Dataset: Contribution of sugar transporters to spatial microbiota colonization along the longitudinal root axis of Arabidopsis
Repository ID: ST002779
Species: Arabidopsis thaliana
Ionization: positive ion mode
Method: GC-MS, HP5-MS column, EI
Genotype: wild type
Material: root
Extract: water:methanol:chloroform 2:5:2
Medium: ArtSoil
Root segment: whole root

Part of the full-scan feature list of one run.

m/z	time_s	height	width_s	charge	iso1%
174.046	421	6.3e4	1	-	-
69.977	421	6.1e4	1	1	8
150.058	421	5.5e4	1	-	-
119.038	421	4.8e4	1	-	-
86.008	421	4.5e4	1	-	-
163.074	421	4.0e4	1	-	-
117.023	421	3.8e4	1	-	-
115.008	421	3.4e4	1	-	-
148.179	421	3.1e4	2	-	-
61.017	421	2.8e4	1	-	-
151.050	421	2.7e4	1	1	15
355.082	422	2.9e5	1	1	34
267.008	422	2.5e5	1	1	24
180.090	441	7.1e4	1	1	15
165.066	441	2.8e4	1	1	15
281.061	444	3.0e5	1	1	26
147.071	444	2.2e5	2	1	15
73.049	444	1.2e5	2	1	10
369.135	444	1.0e5	1	1	37
265.029	444	3.3e4	1	-	-
149.060	444	2.7e4	2	-	-
265.028	444	3.3e4	2	1	25
133.053	446	2.6e4	1	-	-
241.056	447	3.0e5	1	1	16
163.066	447	5.2e4	1	1	15
73.050	453	1.7e6	1	-	-
132.089	453	1.3e6	1	1	11
89.045	453	2.1e5	1	1	9
74.050	453	1.6e5	1	-	-
75.035	453	1.1e5	1	-	-
103.061	453	3.9e4	1	-	-
191.122	453	3.4e4	1	1	18
86.045	453	2.6e4	1	1	11
228.075	468	1.2e6	1	1	13
73.050	468	1.0e6	1	1	9
110.025	468	4.9e5	1	1	3
184.047	468	4.9e5	1	1	10
134.048	468	4.2e5	1	1	9
77.025	468	3.9e5	1	1	9
75.030	468	1.6e5	2	-	-
68.997	468	1.6e5	2	-	-
136.028	468	9.1e4	1	1	5
285.098	468	7.3e4	1	1	16
118.052	468	3.7e4	1	-	-
63.008	468	2.7e4	1	-	-
130.073	468	2.6e4	2	-	-
281.061	470	6.3e4	1	1	26
144.125	472	2.6e4	2	1	15
281.062	482	2.6e5	1	1	27
369.136	482	8.1e4	1	1	35
265.030	482	2.7e4	1	1	28
147.072	482	4.0e5	2	1	15
73.050	482	1.3e5	2	-	-
149.062	482	4.8e4	2	-	-
189.095	483	1.1e5	1	1	17
171.083	483	2.9e4	2	1	18
174.119	484	4.6e4	1	1	17
180.090	489	2.5e4	1	1	16
73.049	489	9.3e4	2	1	9
179.060	492	6.4e4	1	-	-
135.067	492	4.3e4	1	1	13
105.037	492	3.6e4	1	-	-
175.154	497	8.7e4	1	1	14
116.057	499	2.9e4	2	-	-
84.084	503	5.2e4	1	1	6
174.119	507	1.4e5	1	1	17
73.049	507	7.5e4	2	1	9
205.113	512	3.4e5	1	1	19
117.039	512	2.4e5	1	-	-
218.123	512	1.2e5	1	1	22
103.061	512	7.8e4	1	1	10
204.106	512	6.0e4	1	-	-
203.099	512	5.7e4	1	-	-
129.077	512	4.2e4	1	-	-
217.115	512	3.0e4	1	-	-
150.057	512	2.6e4	1	-	-
300.086	512	5.2e6	1	-	-
73.050	512	4.7e6	1	1	9
314.108	512	3.8e6	1	1	27
301.082	512	3.1e6	1	1	17
283.052	512	1.5e6	1	1	25
147.072	512	1.2e6	1	1	16
207.042	512	9.3e5	1	-	-
225.062	512	8.4e5	1	1	17
191.010	512	7.2e5	1	-	-
133.020	512	6.2e5	1	-	-
192.998	512	6.1e5	1	-	-
211.010	512	6.0e5	1	-	-
133.050	512	4.2e5	1	-	-
151.039	512	3.5e5	1	1	10
75.039	512	3.0e5	1	-	-
131.040	512	2.7e5	1	1	13
135.002	512	2.7e5	1	-	-
227.047	512	2.0e5	1	-	-
208.042	512	1.9e5	1	-	-
189.029	512	1.9e5	1	1	20
149.059	512	1.9e5	1	-	-
115.008	512	1.8e5	1	1	14
209.034	512	1.8e5	1	-	-
205.061	512	1.7e5	1	1	22
298.075	512	1.5e5	1	-	-
192.010	512	1.4e5	1	-	-
269.035	512	1.4e5	1	1	21
180.963	512	1.4e5	1	-	-
221.093	512	1.3e5	1	1	22
267.019	512	1.2e5	1	1	25
191.095	512	1.2e5	1	-	-
195.004	512	1.2e5	1	1	15
193.998	512	1.1e5	1	-	-
119.003	512	9.3e4	1	-	-
134.019	512	9.0e4	1	-	-
212.010	512	9.0e4	1	-	-
136.982	512	8.5e4	1	-	-
255.017	512	7.6e4	1	1	21
120.990	512	7.6e4	1	-	-
102.972	512	7.3e4	1	-	-
253.003	512	7.1e4	1	-	-
134.049	512	6.2e4	1	-	-
164.976	512	6.0e4	1	-	-
177.002	512	5.8e4	1	-	-
313.099	512	5.8e4	1	-	-
77.017	512	5.8e4	1	-	-
61.015	512	5.7e4	1	-	-
178.984	512	5.6e4	1	-	-
119.034	512	5.3e4	1	1	13
89.045	512	5.3e4	1	1	9
182.975	512	4.9e4	1	1	12
103.003	512	4.9e4	1	-	-
213.007	512	4.8e4	1	1	11
162.977	512	4.2e4	1	-	-
72.042	512	4.1e4	1	-	-
104.985	512	3.7e4	1	-	-
105.020	512	3.3e4	1	-	-
210.033	512	3.3e4	1	-	-
196.995	512	3.2e4	1	1	15
136.001	512	3.1e4	1	-	-
153.020	512	3.0e4	1	-	-
166.969	512	2.9e4	1	-	-
228.046	512	2.8e4	1	-	-
174.120	533	1.0e5	1	1	18
73.050	534	1.1e5	2	1	8
147.071	534	3.5e5	1	1	15
149.061	534	4.4e4	1	-	-
247.091	534	3.0e4	1	-	-
341.031	538	4.0e5	1	1	32
429.105	538	2.0e5	1	1	41
73.050	538	1.9e5	2	1	8
324.999	538	1.0e5	1	1	32
140.037	541	1.2e5	1	1	4
151.066	541	7.1e4	1	1	11
200.079	541	5.7e4	1	1	12
82.068	541	4.9e4	1	-	-
77.025	541	4.6e4	2	-	-
281.140	541	2.6e4	1	1	19
73.049	549	9.3e4	2	1	8
189.083	549	3.9e4	1	1	19
292.145	549	3.1e4	1	1	28
245.075	555	6.9e4	1	1	19
73.050	563	6.8e4	2	-	-
117.041	563	6.0e4	1	1	10
215.155	563	5.3e4	1	1	15
97.105	563	8.8e4	1	1	9
127.116	563	8.1e4	1	1	13
145.128	563	6.2e4	1	1	9
69.072	563	4.8e4	1	1	11
115.116	563	4.6e4	1	1	8
204.131	568	3.9e5	1	1	19
73.049	568	2.5e5	1	1	8
218.111	568	2.0e5	1	1	20
188.099	568	6.2e4	1	-	-
100.061	568	4.3e4	1	1	13
116.057	568	3.5e4	1	-	-
278.152	568	3.2e4	1	1	26
73.049	581	7.6e4	2	1	9
73.050	586	2.2e5	1	1	8
218.142	586	9.7e4	1	-	-
219.121	587	1.2e5	1	1	21
291.160	587	5.5e4	1	-	-
117.077	587	4.4e4	1	1	12
101.069	587	4.1e4	1	1	12
292.166	587	3.8e4	1	-	-
73.050	592	1.1e5	2	1	8
191.099	592	3.5e4	1	1	18
221.093	592	9.7e4	1	1	21
281.061	592	3.5e4	1	1	28
73.049	605	1.2e5	2	-	-
160.084	606	6.2e4	1	1	12
130.037	606	3.5e4	1	-	-
155.105	639	2.6e4	1	1	14
281.062	646	2.0e5	1	1	27
326.979	646	9.0e4	1	1	30
415.052	646	6.3e4	1	1	39
503.126	646	5.6e4	1	1	51
341.030	646	3.6e4	1	1	33
399.020	646	2.7e4	1	1	39
245.076	648	2.3e5	2	1	19
189.120	648	2.0e5	2	-	-
149.060	648	1.6e5	2	-	-
101.046	648	8.6e4	2	1	10
171.054	648	3.7e4	2	1	13
192.100	648	2.6e4	2	-	-
73.050	648	1.3e6	2	1	8
147.072	648	1.0e6	2	1	16
233.112	648	3.3e5	2	1	19
307.135	648	1.4e5	2	1	29
191.101	648	1.3e5	2	-	-
133.020	648	1.2e5	2	-	-
335.129	648	1.1e5	2	1	26
175.067	648	1.1e5	2	1	17
265.123	648	1.0e5	2	1	24
133.052	648	9.3e4	2	-	-
263.141	648	8.8e4	2	1	23
190.101	648	8.6e4	2	-	-
217.081	648	7.1e4	2	1	19
131.039	648	5.1e4	2	1	15
221.093	648	4.9e4	2	1	23
319.097	648	4.5e4	2	1	25
306.160	648	3.4e4	2	-	-
143.058	648	3.4e4	2	1	15
174.119	653	6.8e4	2	1	19
73.050	654	7.5e4	3	-	-
159.089	659	3.4e4	2	1	17
155.112	659	2.6e4	2	1	12
217.080	666	3.3e4	1	-	-
232.127	667	5.1e5	1	1	20
100.061	667	8.7e4	1	1	10
218.110	667	8.5e4	1	1	19
188.135	667	4.9e4	1	1	18
202.079	667	4.3e4	1	1	19
73.050	667	5.7e5	2	1	9
149.059	667	3.1e4	2	-	-
147.071	668	2.2e5	2	1	15
156.090	668	8.1e5	2	1	13
258.107	668	1.0e5	2	1	20
230.111	668	8.3e4	2	1	20
96.084	669	2.8e4	2	-	-
84.047	669	1.9e5	2	1	5
174.102	669	1.1e5	1	1	12
158.070	669	4.9e4	1	1	14
174.120	672	4.5e5	2	1	18
147.071	672	1.8e5	2	-	-
304.169	672	1.7e5	2	1	28
86.045	672	4.3e4	2	1	9
216.095	672	3.4e4	2	1	21
314.129	676	4.9e4	2	1	28
263.192	680	5.3e4	2	1	24
221.092	690	6.1e4	1	1	22
148.117	700	3.9e5	2	1	11
174.101	700	1.9e5	2	1	13
133.093	700	4.3e4	2	1	13
84.047	723	8.3e4	2	1	9
363.184	723	3.0e4	1	1	30
129.091	723	2.5e4	1	-	-
246.144	723	6.3e5	1	1	22
73.050	723	2.8e5	1	1	9
128.094	723	1.6e5	1	-	-
156.090	723	1.1e5	1	1	15
230.111	723	9.7e4	1	1	20
348.161	723	5.3e4	1	1	29
149.059	723	3.3e4	2	-	-
100.061	723	2.5e4	1	-	-
96.084	729	1.4e5	2	-	-
61.013	729	7.7e4	2	1	11
138.133	729	5.9e4	2	1	9
110.100	729	3.5e4	2	1	9
82.068	729	3.1e4	2	-	-
174.119	733	3.0e4	2	1	19
355.084	743	8.4e4	2	1	35
73.050	743	8.2e4	2	-	-
245.112	743	3.0e4	2	1	20
132.088	752	4.9e4	1	-	-
73.050	753	2.2e5	2	-	-
231.143	753	7.2e4	1	1	21
116.092	753	6.9e4	1	-	-
188.099	753	4.8e4	1	-	-
141.089	753	4.2e4	1	-	-
116.057	753	2.6e4	1	-	-
217.116	762	3.6e4	2	1	21
156.091	764	7.3e4	3	-	-
173.117	764	5.7e4	3	1	14
268.092	766	3.6e4	2	1	21
73.050	775	2.7e5	1	1	8
217.116	775	1.8e5	1	1	21
204.107	775	1.7e5	1	1	19
333.185	775	5.6e4	1	1	32
189.083	775	5.4e4	1	1	18
191.098	775	3.2e4	1	1	18
221.092	777	3.2e4	2	1	25
73.050	788	4.8e5	2	-	-
217.117	788	4.8e5	2	1	25
186.087	788	4.1e5	2	1	12
155.067	788	4.0e5	2	1	15
147.072	788	3.8e5	2	1	14
128.055	788	3.3e5	2	-	-
319.170	788	1.9e5	2	1	29
171.063	788	1.5e5	2	1	12
146.066	788	1.4e5	2	-	-
101.043	788	1.3e5	2	-	-
205.115	788	1.2e5	2	-	-
129.073	788	1.2e5	2	-	-
103.061	788	8.0e4	2	-	-
307.169	788	8.0e4	2	1	27
189.084	788	7.6e4	2	1	22
204.108	788	6.6e4	2	-	-
117.048	788	5.7e4	2	-	-
77.040	788	5.6e4	2	-	-
127.047	788	5.1e4	2	-	-
89.043	788	5.0e4	2	-	-
149.060	788	4.9e4	2	-	-
102.044	788	4.9e4	2	-	-
332.179	788	4.7e4	2	1	33
130.065	788	4.2e4	2	-	-
74.050	788	4.1e4	2	-	-
118.069	788	3.5e4	2	-	-
154.058	788	3.4e4	2	-	-
76.031	788	3.3e4	2	-	-
116.055	788	3.2e4	2	-	-
277.158	788	3.1e4	2	1	28
91.058	788	2.9e4	2	1	11
243.132	788	2.9e4	2	1	25
133.053	788	2.7e4	1	-	-
191.097	788	3.1e4	2	1	21
171.083	803	4.0e4	2	1	19
243.107	803	3.3e4	2	1	25
217.099	803	5.5e4	2	1	22
292.145	803	4.7e4	2	1	31
333.149	803	4.3e4	2	1	35
299.083	804	3.6e4	2	1	26
357.126	805	3.2e4	2	1	29
156.091	806	9.0e5	2	1	14
155.106	806	2.4e5	1	-	-
245.159	806	1.7e5	1	1	21
203.123	806	1.0e5	1	-	-
347.176	806	6.7e4	1	1	29
229.128	806	5.6e4	2	-	-
139.074	806	5.2e4	2	-	-
131.079	806	4.4e4	2	-	-
128.092	806	4.1e4	1	-	-
116.057	806	3.7e4	2	-	-
173.117	806	3.7e4	2	-	-
145.096	806	2.9e4	2	-	-
230.120	806	2.7e4	2	-	-
130.072	806	2.6e4	2	-	-
114.077	806	2.6e4	1	-	-
75.031	806	1.9e5	3	-	-
73.050	807	9.9e5	2	-	-
74.050	807	8.5e4	2	-	-
131.041	807	4.0e4	2	-	-
217.084	807	1.9e6	2	-	-
147.072	807	5.3e5	2	1	15
218.090	807	3.8e5	1	-	-
450.228	807	2.7e5	1	1	39
219.084	807	1.7e5	1	-	-
232.104	807	1.6e5	1	1	25
305.154	807	1.3e5	2	1	28
191.099	807	9.8e4	2	1	18
149.058	807	8.9e4	2	-	-
257.113	807	7.8e4	1	1	24
133.020	807	5.7e4	2	-	-
133.051	807	4.2e4	2	-	-
169.073	807	3.7e4	2	1	16
129.075	807	2.9e4	2	-	-
143.058	807	2.9e4	1	-	-
129.041	807	2.8e4	1	-	-
292.145	810	3.5e4	2	1	29
217.111	810	2.5e4	1	1	24
295.093	813	8.0e4	2	1	23
204.107	825	4.5e4	2	1	21
429.105	826	3.1e4	2	1	41
204.107	831	7.4e4	1	1	20
191.098	831	4.5e4	1	1	17
273.108	833	6.3e5	2	1	22
73.050	833	3.9e5	2	1	8
147.071	833	3.8e5	2	1	15
347.129	833	1.9e5	2	1	29
375.125	833	1.7e5	2	1	30
363.161	833	1.3e5	2	1	31
465.179	833	9.1e4	2	1	38
183.054	833	8.9e4	2	1	14
211.050	833	8.8e4	2	1	15
257.076	833	7.6e4	2	1	22
149.058	833	6.4e4	2	-	-
305.151	833	4.0e4	2	1	27
221.093	833	3.9e4	2	-	-
217.085	833	3.1e4	3	1	19
133.019	833	2.7e4	2	-	-
129.043	849	9.1e4	2	-	-
89.044	849	3.5e4	2	1	8
231.095	849	3.1e4	2	-	-
73.050	849	5.1e5	2	1	9
173.069	849	3.2e5	2	1	13
157.037	849	1.9e5	2	-	-
316.114	849	1.9e5	2	1	22
157.067	849	1.5e5	2	-	-
149.058	849	3.2e4	3	-	-
290.133	850	4.0e4	2	1	26
245.111	854	1.8e5	2	1	21
217.111	854	3.1e4	5	-	-
221.092	856	3.7e4	2	1	23
217.112	856	3.0e4	2	-	-
